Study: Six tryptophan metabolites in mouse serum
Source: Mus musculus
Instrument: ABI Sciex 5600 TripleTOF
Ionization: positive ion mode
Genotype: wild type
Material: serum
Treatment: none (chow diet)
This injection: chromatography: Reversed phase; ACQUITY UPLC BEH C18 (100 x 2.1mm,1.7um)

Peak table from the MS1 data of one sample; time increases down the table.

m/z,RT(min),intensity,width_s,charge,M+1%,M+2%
297.1666,10.84,1.2e5,10,1,15,2
257.1745,10.84,3.8e4,10,1,13,-
275.1852,10.84,2.3e4,10,1,31,-
328.0971,10.84,3.1e3,13,1,27,-
320.2428,10.84,2.3e3,13,-,-,-
464.2819,10.88,1.5e3,10,1,20,-
982.3597,10.92,6.5e3,10,-,-,-
981.8054,10.92,4.2e3,8,-,-,-
981.9143,10.97,6.0e3,8,3,142,-
213.1481,11.05,4.1e3,8,-,-,-
253.1409,11.05,2.2e3,8,-,-,-
480.2762,11.05,2.1e3,21,1,34,-
498.2870,11.10,3.1e3,16,1,35,-
538.2795,11.10,2.0e3,18,1,26,-
516.2975,11.14,2.5e3,16,1,25,-
373.2731,11.18,3.5e4,10,1,24,3
355.2622,11.18,1.6e4,8,1,25,-
431.2757,11.18,5.8e3,10,1,25,-
391.2842,11.18,4.5e3,10,1,28,-
462.2662,11.22,2.0e3,18,1,37,-
467.1502,11.27,2.2e3,8,-,-,-
397.1825,11.31,8.6e3,16,1,17,-
375.2009,11.31,1.8e3,10,-,-,-
239.1246,11.40,1.9e3,10,-,-,-
343.2627,11.57,1.4e3,13,-,-,-
391.2832,11.61,3.9e4,10,-,-,-
373.2731,11.61,2.9e4,10,1,28,-
431.2759,11.61,2.2e4,16,-,-,-
355.2627,11.61,9.7e3,16,1,29,-
397.1824,11.66,1.2e4,10,-,-,-
339.1776,11.66,2.1e3,10,-,-,-
250.1771,11.79,1.1e4,10,1,15,-
228.1952,11.79,9.6e3,10,1,15,-
389.2167,11.83,2.4e3,10,-,-,-
311.1824,11.87,1.0e4,8,1,17,-
411.1985,11.87,7.6e3,8,1,21,-
407.2783,11.87,6.3e3,16,1,26,-
429.2601,11.87,4.5e3,10,-,-,-
389.2670,11.87,3.4e3,10,-,-,-
271.1895,11.87,2.9e3,8,-,-,-
289.2004,11.87,2.5e3,16,-,-,-
311.1824,12.04,4.0e3,13,-,-,-
271.1899,12.04,1.7e3,10,-,-,-
411.1978,12.09,6.9e4,8,1,22,-
389.2166,12.09,2.7e4,10,-,-,-
257.1743,12.09,6.9e3,8,-,-,-
227.1639,12.09,2.6e3,8,-,-,-
389.2676,12.17,1.7e4,16,-,-,-
429.2603,12.17,3.5e3,16,1,27,-
371.2568,12.17,2.7e3,13,-,-,-
512.3323,12.22,1.4e3,8,1,34,-
457.3316,12.26,2.1e3,8,1,43,-
439.3195,12.26,1.7e3,8,-,-,-
353.1922,12.35,1.0e4,10,-,-,-
309.1304,12.35,3.9e3,10,-,-,-
425.2138,12.39,1.8e5,8,1,20,4
403.2322,12.39,5.4e4,8,1,25,-
385.2218,12.39,1.6e4,10,-,-,-
257.1744,12.39,1.1e4,13,-,-,-
447.1946,12.39,6.4e3,16,-,-,-
456.1433,12.39,6.2e3,16,-,-,-
459.1514,12.39,5.5e3,8,-,-,-
397.1829,12.39,4.0e3,13,1,27,-
448.2891,12.39,3.5e3,13,-,-,-
373.2734,12.43,1.0e5,10,1,23,-
355.2625,12.43,7.2e4,8,1,28,-
431.2761,12.43,2.6e4,13,-,-,-
391.2829,12.43,1.1e4,10,1,30,-
441.2076,12.43,3.3e3,10,-,-,-
368.2786,12.48,5.3e3,10,-,-,-
325.1979,12.52,1.3e4,13,1,20,-
303.2160,12.52,4.1e3,16,-,-,-
536.3325,12.52,3.8e3,10,-,-,-
558.3128,12.52,2.4e3,13,-,-,-
409.1608,12.56,1.7e3,13,-,-,-
464.2810,12.61,1.7e3,21,-,-,-
417.2471,12.69,3.9e4,10,-,-,-
229.1432,12.69,2.4e3,13,-,-,-
370.2946,12.78,9.2e3,10,1,23,-
524.2753,12.78,3.5e3,13,1,30,-
455.3146,12.78,1.4e3,13,-,-,-
394.2947,12.78,1.4e3,16,-,-,-
369.3507,12.82,1.2e4,88,1,30,-
560.3328,12.82,8.5e3,10,-,-,-
584.3316,12.82,7.5e3,10,1,31,9
241.1793,12.82,4.7e3,16,-,-,-
582.3128,12.82,4.0e3,18,-,-,-
606.3149,12.82,3.6e3,10,1,27,-
357.2775,12.82,3.3e3,13,-,-,-
307.2624,12.82,2.1e3,34,-,-,-
566.3218,12.82,1.8e3,10,-,-,-
339.2133,12.87,1.1e4,10,-,-,-
391.2827,12.87,1.6e3,23,-,-,-
241.1404,12.91,1.6e3,13,-,-,-
431.2631,12.95,4.2e4,16,-,-,-
586.3477,12.95,2.0e3,13,-,-,-
562.3477,12.99,2.8e3,10,-,-,-
415.2104,13.12,1.1e5,10,1,25,5
437.1918,13.12,7.3e4,10,1,26,-
460.2679,13.12,2.7e4,10,-,-,-
337.2336,13.12,2.6e3,8,-,-,-
614.8487,13.12,1.6e3,18,-,-,-
195.1010,13.17,2.3e3,16,-,-,-
854.5623,13.25,2.4e3,52,-,-,-
492.3089,13.25,1.7e3,10,-,-,-
778.5369,13.25,1.6e3,28,-,-,-
815.6283,13.30,1.4e3,10,-,-,-
408.7466,13.34,1.6e3,54,-,-,-
828.5475,13.38,1.2e4,65,1,60,-
432.2488,13.38,1.9e3,16,2,53,-
780.5482,13.43,4.4e4,60,-,-,-
357.2778,13.43,4.3e4,10,1,26,-
830.5587,13.43,3.5e3,47,-,-,-
756.1622,13.43,2.8e3,23,-,-,-
786.5377,13.43,1.8e3,18,-,-,-
793.5909,13.43,1.8e3,28,-,-,-
468.3071,13.47,7.9e4,13,-,-,-
792.5773,13.47,4.8e3,47,-,-,-
476.2748,13.47,3.9e3,13,1,49,-
337.1663,13.47,2.4e3,41,-,-,-
787.5985,13.47,2.4e3,26,-,-,-
814.8057,13.47,2.1e3,16,-,-,-
431.7470,13.47,1.8e3,44,-,-,-
542.3223,13.51,3.0e5,10,1,33,-
518.3216,13.51,5.7e4,16,1,29,-
564.3028,13.51,2.7e4,10,-,-,-
500.2740,13.51,1.7e4,8,-,-,-
678.4034,13.51,2.2e3,10,-,-,-
778.5435,13.51,2.2e3,18,-,-,-
540.3036,13.56,7.1e3,16,1,38,-
890.7636,13.56,2.7e3,28,-,-,-
786.5263,13.56,2.6e3,21,-,-,-
811.6052,13.56,1.9e3,16,-,-,-
842.3882,13.56,1.7e3,26,-,-,-
382.2705,13.60,2.1e4,8,1,21,-
831.5605,13.60,2.5e3,23,-,-,-
855.5672,13.60,2.1e3,36,-,-,-
788.0231,13.60,1.4e3,36,2,113,-
546.8615,13.60,1.4e3,23,-,-,-
759.5703,13.64,6.5e5,28,-,-,-
806.5662,13.64,1.4e5,54,1,53,-
832.5814,13.64,1.7e4,47,1,71,29
841.3359,13.64,4.5e3,23,-,-,-
814.6282,13.64,3.8e3,36,-,-,-
730.5339,13.64,3.7e3,39,-,-,-
522.3491,13.64,2.9e3,21,-,-,-
452.2776,13.64,2.3e3,18,-,-,-
408.2504,13.64,2.2e3,44,-,-,-
479.3309,13.64,2.1e3,34,-,-,-
810.5246,13.64,2.0e3,13,-,-,-
812.0379,13.64,1.6e3,34,-,-,-
838.6299,13.64,1.5e3,10,-,-,-
409.2539,13.64,1.4e3,34,-,-,-
848.5377,13.64,1.4e3,49,-,-,-
494.3227,13.69,1.7e5,8,1,32,7
516.3052,13.69,1.6e4,13,1,27,-
729.5835,13.69,1.8e3,57,-,-,-
408.3071,13.69,1.7e3,13,-,-,-
409.2449,13.69,1.3e3,23,-,-,-
810.5888,13.73,5.0e3,41,-,-,-
815.6359,13.73,3.6e3,21,-,-,-
731.5409,13.73,3.0e3,39,-,-,-
787.5280,13.73,2.8e3,31,-,-,-
228.1946,13.73,2.1e3,16,-,-,-
774.5671,13.73,1.8e3,16,-,-,-
339.1602,13.73,1.5e3,39,-,-,-
521.3406,13.77,4.4e5,8,-,-,-
678.4665,13.77,3.9e3,18,-,-,-
815.6821,13.77,2.3e3,16,-,-,-
756.1481,13.77,2.1e3,26,-,-,-
526.2914,13.81,1.1e5,13,1,29,-
548.2726,13.81,7.7e3,10,-,-,-
768.5476,13.81,2.1e3,41,-,-,-
578.3928,13.81,1.5e3,16,-,-,-
568.3380,13.86,8.4e5,8,1,37,7
590.3203,13.86,5.3e4,8,1,35,-
691.9173,13.86,3.5e3,18,-,-,-
636.3805,13.86,2.0e3,18,-,-,-
861.6650,13.86,2.0e3,31,1,80,-
544.3380,13.90,9.0e5,8,-,-,-
545.3413,13.90,7.1e5,10,1,7,-
502.2912,13.90,9.5e4,10,1,26,-
566.3199,13.90,3.9e4,13,-,-,-
478.2903,13.90,3.5e4,8,1,31,-
551.1058,13.90,4.2e3,16,-,-,-
679.9163,13.90,4.1e3,21,-,-,-
679.4093,13.90,2.9e3,21,-,-,-
520.3373,13.94,2.1e6,10,1,38,6
542.3198,13.94,5.9e4,10,1,31,-
526.9564,13.94,1.3e4,16,-,-,-
588.3742,13.94,1.1e4,10,-,-,-
518.6907,13.94,1.0e4,18,-,-,-
288.6331,13.94,4.2e3,18,-,-,-
502.3280,13.94,4.1e3,16,-,-,-
289.6316,13.94,2.7e3,18,-,-,-
667.9163,13.99,4.4e3,8,-,-,-
289.1340,13.99,2.9e3,16,-,-,-
580.3598,13.99,2.5e3,23,-,-,-
814.6824,14.03,5.4e3,65,-,-,-
343.7864,14.03,1.5e3,18,-,-,-
